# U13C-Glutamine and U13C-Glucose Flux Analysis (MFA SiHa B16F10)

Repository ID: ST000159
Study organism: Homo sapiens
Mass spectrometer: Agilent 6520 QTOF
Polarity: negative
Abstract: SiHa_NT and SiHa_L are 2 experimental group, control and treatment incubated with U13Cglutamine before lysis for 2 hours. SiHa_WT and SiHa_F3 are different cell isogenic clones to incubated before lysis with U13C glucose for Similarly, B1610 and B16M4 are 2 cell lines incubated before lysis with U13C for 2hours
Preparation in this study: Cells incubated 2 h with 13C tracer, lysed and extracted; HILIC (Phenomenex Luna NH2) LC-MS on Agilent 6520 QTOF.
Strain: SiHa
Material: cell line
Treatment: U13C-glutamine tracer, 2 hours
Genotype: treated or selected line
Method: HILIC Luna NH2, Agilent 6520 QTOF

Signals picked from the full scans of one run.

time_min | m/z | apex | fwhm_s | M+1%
29.55 | 171.139 | 9.4e2 | 18 | -
29.60 | 272.099 | 9.3e2 | 19 | -
29.62 | 134.973 | 1.1e3 | 47 | -
29.62 | 168.963 | 1.1e3 | 22 | -
29.62 | 334.148 | 1.0e3 | 7 | -
29.65 | 334.143 | 9.7e2 | 8 | -
29.67 | 233.044 | 1.6e3 | 9 | -
29.70 | 465.143 | 1.6e3 | 7 | -
29.70 | 209.068 | 1.1e3 | 46 | -
29.72 | 249.032 | 1.4e3 | 7 | -
29.74 | 193.055 | 2.0e3 | 26 | -
29.74 | 413.825 | 9.8e2 | 13 | -
29.75 | 138.937 | 1.2e3 | 111 | -
29.79 | 171.135 | 9.4e2 | 8 | -
29.82 | 194.935 | 2.9e3 | 79 | -
29.84 | 393.290 | 1.1e3 | 55 | -
29.85 | 455.834 | 1.0e3 | 76 | -
29.89 | 211.078 | 2.4e3 | 55 | -
29.89 | 253.020 | 2.1e3 | 48 | -
29.90 | 214.914 | 1.5e3 | 190 | -
29.90 | 457.832 | 1.5e3 | 84 | -
29.90 | 880.020 | 1.3e3 | 24 | -
29.90 | 196.908 | 1.0e3 | 13 | -
29.94 | 294.890 | 1.7e3 | 59 | -
29.95 | 413.855 | 1.1e3 | 9 | -
29.97 | 195.033 | 1.3e3 | 53 | -
29.97 | 265.003 | 1.1e3 | 17 | -
29.97 | 330.990 | 1.1e3 | 55 | -
29.97 | 311.901 | 1.0e3 | 24 | -
29.99 | 120.038 | 1.3e3 | 18 | -
30.02 | 552.817 | 1.2e3 | 55 | -
30.02 | 311.903 | 1.1e3 | 25 | -
30.04 | 465.152 | 1.6e3 | 7 | -
30.04 | 264.009 | 1.4e3 | 19 | -
30.05 | 249.029 | 1.7e3 | 44 | -
30.05 | 120.036 | 1.4e3 | 26 | -
30.05 | 415.874 | 1.0e3 | 30 | -
30.07 | 325.028 | 1.4e3 | 82 | -
30.12 | 233.047 | 1.6e3 | 24 | -
30.12 | 870.622 | 1.5e3 | 76 | -
30.12 | 312.986 | 1.2e3 | 39 | -
30.12 | 173.077 | 1.2e3 | 6 | -
30.14 | 871.680 | 1.6e3 | 117 | -
30.14 | 465.148 | 1.4e3 | 7 | -
30.14 | 196.904 | 1.0e3 | 13 | -
30.14 | 202.054 | 9.4e2 | 142 | -
30.15 | 793.309 | 3.2e3 | 56 | -
30.15 | 364.889 | 1.1e3 | 54 | -
30.15 | 196.994 | 9.4e2 | 48 | -
30.17 | 873.672 | 1.7e3 | 135 | 57
30.17 | 831.285 | 1.1e3 | 43 | -
30.19 | 795.312 | 1.3e3 | 50 | -
30.19 | 267.146 | 9.8e2 | 10 | -
30.19 | 830.287 | 9.5e2 | 58 | -
30.20 | 788.543 | 1.7e3 | 42 | 60
30.22 | 844.605 | 1.4e3 | 87 | -
30.22 | 312.985 | 1.1e3 | 16 | -
30.24 | 794.312 | 2.3e3 | 55 | -
30.24 | 829.285 | 1.5e3 | 41 | -
30.24 | 430.831 | 1.2e3 | 10 | -
30.27 | 354.853 | 9.6e2 | 8 | -
30.29 | 120.039 | 1.3e3 | 12 | -
30.30 | 334.144 | 1.2e3 | 47 | -
30.30 | 254.907 | 9.7e2 | 25 | -
30.32 | 192.069 | 1.5e3 | 113 | -
30.32 | 143.108 | 1.3e3 | 12 | -
30.32 | 726.580 | 1.1e3 | 45 | -
30.32 | 141.016 | 1.0e3 | 46 | -
30.32 | 463.319 | 9.8e2 | 7 | -
30.34 | 465.125 | 1.6e3 | 8 | -
30.34 | 318.147 | 1.2e3 | 48 | -
30.34 | 150.935 | 1.1e3 | 47 | -
30.35 | 196.904 | 1.0e3 | 7 | -
30.37 | 233.044 | 1.6e3 | 11 | -
30.37 | 270.882 | 1.5e3 | 129 | -
30.37 | 874.669 | 1.0e3 | 50 | -
30.37 | 176.982 | 1.0e3 | 50 | -
30.40 | 134.973 | 1.1e3 | 53 | -
30.40 | 430.835 | 9.8e2 | 60 | -
30.42 | 293.891 | 1.8e3 | 50 | -
30.42 | 98.952 | 1.1e3 | 19 | -
30.42 | 415.877 | 9.5e2 | 13 | -
30.44 | 257.926 | 1.3e3 | 11 | -
30.44 | 430.832 | 1.2e3 | 16 | -
30.45 | 211.078 | 2.3e3 | 53 | -
30.45 | 264.007 | 1.6e3 | 72 | -
30.45 | 291.103 | 9.9e2 | 5 | -
30.45 | 361.188 | 9.5e2 | 47 | -
30.47 | 267.148 | 9.9e2 | 11 | -
30.47 | 312.984 | 9.4e2 | 21 | -
30.50 | 285.046 | 2.3e3 | 77 | -
30.50 | 409.240 | 1.6e3 | 14 | -
30.54 | 265.003 | 9.4e2 | 6 | -
30.55 | 259.920 | 1.1e3 | 10 | -
30.57 | 173.076 | 1.2e3 | 64 | -
30.59 | 289.059 | 2.6e3 | 193 | -
30.59 | 272.101 | 9.3e2 | 16 | -
30.60 | 196.907 | 1.0e3 | 15 | -
30.62 | 354.855 | 1.1e3 | 61 | -
30.62 | 312.987 | 9.3e2 | 20 | -
30.64 | 120.038 | 1.2e3 | 44 | -
30.65 | 465.122 | 1.5e3 | 8 | -
30.65 | 291.099 | 1.2e3 | 15 | -
30.65 | 318.150 | 9.9e2 | 23 | -
30.67 | 1041.039 | 1.9e3 | 17 | -
30.67 | 253.017 | 1.7e3 | 6 | -
30.67 | 958.972 | 9.4e2 | 27 | -
30.69 | 409.241 | 1.3e3 | 202 | -
30.70 | 443.130 | 1.1e3 | 51 | -
30.75 | 194.938 | 2.3e3 | 6 | -
30.75 | 209.068 | 1.2e3 | 59 | -
30.79 | 264.009 | 1.1e3 | 8 | -
30.79 | 458.830 | 9.4e2 | 90 | -
30.82 | 440.873 | 1.4e3 | 121 | -
30.82 | 463.327 | 1.3e3 | 4 | -
30.82 | 311.904 | 9.6e2 | 68 | -
30.84 | 406.159 | 1.9e3 | 31 | -
30.84 | 267.149 | 9.9e2 | 26 | -
30.87 | 407.159 | 9.7e2 | 33 | -
30.89 | 275.107 | 2.3e3 | 384 | -
30.90 | 194.938 | 2.5e3 | 15 | -
30.90 | 249.028 | 1.9e3 | 7 | -
30.90 | 192.903 | 1.4e3 | 33 | -
30.92 | 150.935 | 9.7e2 | 35 | -
30.94 | 196.902 | 1.1e3 | 10 | -
30.94 | 195.037 | 1.1e3 | 9 | -
30.95 | 536.805 | 1.2e3 | 50 | -
31.00 | 535.807 | 1.2e3 | 68 | -
31.00 | 327.028 | 9.9e2 | 17 | -
31.05 | 443.135 | 9.3e2 | 14 | -
31.07 | 194.905 | 1.7e3 | 8 | -
31.10 | 326.035 | 1.0e3 | 7 | -
31.14 | 196.905 | 9.7e2 | 15 | -
31.15 | 274.880 | 1.6e3 | 103 | -
31.15 | 443.130 | 1.1e3 | 11 | -
31.15 | 439.115 | 1.0e3 | 25 | -
31.17 | 171.138 | 1.0e3 | 61 | -
31.17 | 312.985 | 9.8e2 | 21 | -
31.19 | 138.939 | 1.1e3 | 18 | -
31.20 | 318.146 | 1.1e3 | 25 | -
31.22 | 291.098 | 1.0e3 | 18 | -
31.24 | 848.607 | 2.0e3 | 129 | -
31.25 | 356.994 | 2.1e3 | 280 | -
31.25 | 312.905 | 9.7e2 | 25 | -
31.25 | 364.889 | 9.7e2 | 27 | -
31.27 | 463.321 | 1.1e3 | 51 | 35
31.29 | 194.934 | 2.3e3 | 15 | -
31.29 | 847.632 | 1.3e3 | 92 | -
31.32 | 293.891 | 1.6e3 | 123 | -
31.34 | 318.887 | 1.1e3 | 75 | -
31.35 | 389.308 | 1.5e3 | 143 | -
31.37 | 325.029 | 1.6e3 | 54 | -
31.37 | 465.149 | 1.4e3 | 11 | -
31.40 | 120.037 | 1.3e3 | 58 | -
31.40 | 312.988 | 9.9e2 | 20 | -
31.42 | 272.100 | 1.0e3 | 41 | -
31.44 | 274.883 | 1.3e3 | 13 | -
31.44 | 291.097 | 1.1e3 | 25 | -
31.47 | 209.067 | 1.4e3 | 57 | -
31.47 | 176.931 | 9.9e2 | 16 | -
31.49 | 318.885 | 9.6e2 | 13 | -
31.50 | 257.923 | 1.1e3 | 8 | -
31.54 | 334.143 | 1.1e3 | 110 | -
31.54 | 364.892 | 1.0e3 | 9 | -
31.55 | 370.869 | 2.0e3 | 48 | -
31.55 | 253.018 | 1.9e3 | 68 | -
31.55 | 332.272 | 1.5e3 | 7 | -
31.55 | 202.054 | 9.6e2 | 41 | -
31.57 | 849.610 | 1.1e3 | 119 | -
31.62 | 194.935 | 2.4e3 | 15 | -
31.62 | 143.108 | 1.0e3 | 30 | -
31.64 | 443.132 | 1.1e3 | 26 | -
31.65 | 173.076 | 1.1e3 | 60 | -
31.67 | 290.061 | 9.6e2 | 18 | -
31.67 | 439.112 | 9.4e2 | 55 | -
31.69 | 846.621 | 1.9e3 | 135 | -
31.69 | 249.029 | 1.8e3 | 16 | -
31.69 | 318.149 | 1.2e3 | 166 | -
31.72 | 820.583 | 1.0e3 | 139 | -
31.75 | 194.937 | 2.6e3 | 19 | -
31.80 | 728.557 | 1.2e3 | 94 | -
31.82 | 407.157 | 1.0e3 | 59 | -
31.84 | 306.073 | 1.4e3 | 18 | 34
31.85 | 326.031 | 1.3e3 | 56 | -
31.90 | 325.029 | 1.7e3 | 26 | -
31.90 | 261.057 | 1.2e3 | 58 | -
31.92 | 235.182 | 1.4e3 | 19 | -
31.92 | 272.103 | 1.1e3 | 96 | -
31.94 | 177.041 | 2.1e3 | 129 | -
31.94 | 274.884 | 1.6e3 | 8 | -
31.97 | 291.095 | 1.2e3 | 18 | -
31.97 | 465.149 | 1.1e3 | 6 | -
32.02 | 285.046 | 2.1e3 | 213 | -
32.02 | 209.069 | 1.2e3 | 29 | -
32.02 | 847.625 | 1.1e3 | 11 | -
32.02 | 195.031 | 1.0e3 | 15 | -
32.04 | 249.029 | 2.1e3 | 29 | -
32.07 | 234.921 | 1.5e3 | 11 | -
32.10 | 465.156 | 1.4e3 | 7 | -
32.12 | 257.925 | 1.0e3 | 69 | -
